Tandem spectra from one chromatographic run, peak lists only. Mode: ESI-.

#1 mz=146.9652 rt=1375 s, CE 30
61.9873 <100> 85.8876 <6> 100.3953 <6> 67.7650 <6>
60.1732 <6> 60.8349 <6> 80.7814 <6> 104.3800 <6>
60.5219 <5> 107.2823 <5>

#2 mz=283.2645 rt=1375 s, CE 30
283.2645 <100> 283.1110 <1> 282.9570 <1>

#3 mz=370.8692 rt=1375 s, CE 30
370.8689 <100> 352.8583 <27> 292.8917 <2> 274.8805 <2>

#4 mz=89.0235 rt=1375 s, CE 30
89.0235 <100> 71.0128 <1> 87.0078 <1> 78.1050 <1>
67.9924 <1>

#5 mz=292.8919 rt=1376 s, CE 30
274.8812 <100> 292.8918 <23> 232.9247 <16>

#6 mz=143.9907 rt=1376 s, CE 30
61.9873 <100> 93.9899 <17>

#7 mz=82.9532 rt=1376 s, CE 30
82.9532 <100> 66.9582 <4>

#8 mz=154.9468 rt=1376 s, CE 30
59.0129 <100> 154.9466 <28> 136.9359 <2>

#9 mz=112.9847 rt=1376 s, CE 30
68.9947 <100> 112.9844 <9> 68.9577 <2> 103.9640 <2>
60.9773 <2> 85.8858 <2> 55.0055 <2> 52.9946 <2>

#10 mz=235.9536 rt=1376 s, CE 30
61.9873 <100> 217.9093 <16> 59.0128 <9> 61.9554 <2>
62.0182 <2>

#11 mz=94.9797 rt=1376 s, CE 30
76.9691 <100> 94.9797 <46> 76.9253 <2> 79.9564 <1>
77.0114 <1> 77.0143 <1>

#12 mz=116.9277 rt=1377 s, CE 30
116.9276 <100> 99.9249 <12> 71.0492 <1>

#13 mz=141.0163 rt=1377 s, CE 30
59.0128 <100> 141.0198 <32> 61.0536 <14> 112.1337 <14>
52.9951 <12> 99.1052 <12> 59.9967 <11>

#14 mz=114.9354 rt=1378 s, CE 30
114.9356 <100> 97.9306 <2> 71.0493 <1> 95.0170 <1>
96.0820 <1>

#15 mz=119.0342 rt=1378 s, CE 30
79.9563 <100> 61.9873 <45> 77.9740 <35> 86.0193 <32>
55.0584 <31> 68.8996 <28>

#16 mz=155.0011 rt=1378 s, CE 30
59.0128 <100> 136.9360 <3> 58.9835 <2> 59.0430 <1>

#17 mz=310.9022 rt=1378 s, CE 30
274.8812 <100> 292.8918 <58> 232.9245 <2>

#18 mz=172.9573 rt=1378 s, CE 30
154.9467 <100> 172.9574 <13> 76.9689 <1> 155.9461 <1>

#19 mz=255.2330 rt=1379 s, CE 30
255.2331 <100> 154.9467 <12> 172.9574 <11> 194.9395 <2>
236.8957 <1> 176.9289 <1>

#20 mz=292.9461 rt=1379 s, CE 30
274.8813 <100> 232.9248 <16>

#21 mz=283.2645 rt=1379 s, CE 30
283.2646 <100> 283.1109 <1> 282.9559 <1>

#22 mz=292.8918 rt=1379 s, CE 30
274.8811 <100> 292.8916 <23> 232.9246 <17>

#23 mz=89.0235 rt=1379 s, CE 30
89.0235 <100> 87.0078 <2> 71.0127 <2> 60.9920 <1>

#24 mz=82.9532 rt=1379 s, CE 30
82.9532 <100> 66.9582 <4>

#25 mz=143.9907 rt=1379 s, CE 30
61.9873 <100> 85.8885 <18>

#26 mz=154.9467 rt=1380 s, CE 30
59.0128 <100> 154.9468 <30> 136.9360 <2> 58.9835 <2>

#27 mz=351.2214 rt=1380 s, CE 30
255.2332 <100> 274.8813 <15> 292.8920 <12> 332.8449 <11>
269.2490 <7> 269.2129 <5> 314.8743 <4> 283.2648 <2>
290.8419 <2> 116.9277 <2>

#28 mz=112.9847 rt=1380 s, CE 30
68.9948 <100> 112.9847 <10> 61.9963 <2> 73.0912 <2>

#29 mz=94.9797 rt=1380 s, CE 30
76.9690 <100> 94.9797 <44>

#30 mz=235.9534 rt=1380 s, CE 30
61.9873 <100> 217.9095 <19> 59.0128 <9> 191.9832 <1>

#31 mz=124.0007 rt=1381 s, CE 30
79.2136 <100> 59.7285 <90> 110.9478 <88> 68.5199 <87>
55.3164 <82> 84.4531 <80> 77.1828 <75>

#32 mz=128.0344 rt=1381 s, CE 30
54.4719 <100> 99.4633 <95> 103.4260 <94> 70.5750 <87>
64.3803 <87> 103.3322 <82> 81.8732 <75> 69.7815 <74>
63.1118 <74> 107.3354 <71>

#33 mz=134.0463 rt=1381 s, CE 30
66.2681 <100> 103.0390 <98> 65.2174 <97> 76.1236 <95>
103.8547 <95> 55.7675 <95> 105.9795 <89> 104.5569 <88>

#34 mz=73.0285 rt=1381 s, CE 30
62.8282 <100> 68.0219 <97> 55.0178 <97> 53.5085 <92>
57.4421 <89> 55.7161 <88> 55.1017 <87>

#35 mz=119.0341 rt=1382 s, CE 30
113.9982 <100> 89.5880 <77> 80.5770 <77> 52.8865 <72>
52.2426 <71> 84.9234 <70> 80.5096 <69> 79.0464 <67>

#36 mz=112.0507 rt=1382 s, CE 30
85.8874 <100> 50.0035 <88> 99.0799 <86> 82.1104 <82>

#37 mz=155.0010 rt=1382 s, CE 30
73.1159 <100> 71.5228 <89> 56.8340 <88> 130.8369 <83>
56.5744 <80> 108.4206 <78> 144.3300 <78> 92.6430 <77>
65.4719 <75> 70.7967 <73>

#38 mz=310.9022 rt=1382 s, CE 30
298.3270 <100> 186.8687 <92> 186.8583 <89> 68.0633 <82>

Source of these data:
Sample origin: Mus musculus
Instrument: Thermo Q Exactive HF-X Orbitrap
Genotype: hepatic Pptc7 knockout
Material: Liver
Treatment: fasting 18 h
Method: HILIC negative mode
Extract: acetonitrile/methanol/water 4/4/2
Run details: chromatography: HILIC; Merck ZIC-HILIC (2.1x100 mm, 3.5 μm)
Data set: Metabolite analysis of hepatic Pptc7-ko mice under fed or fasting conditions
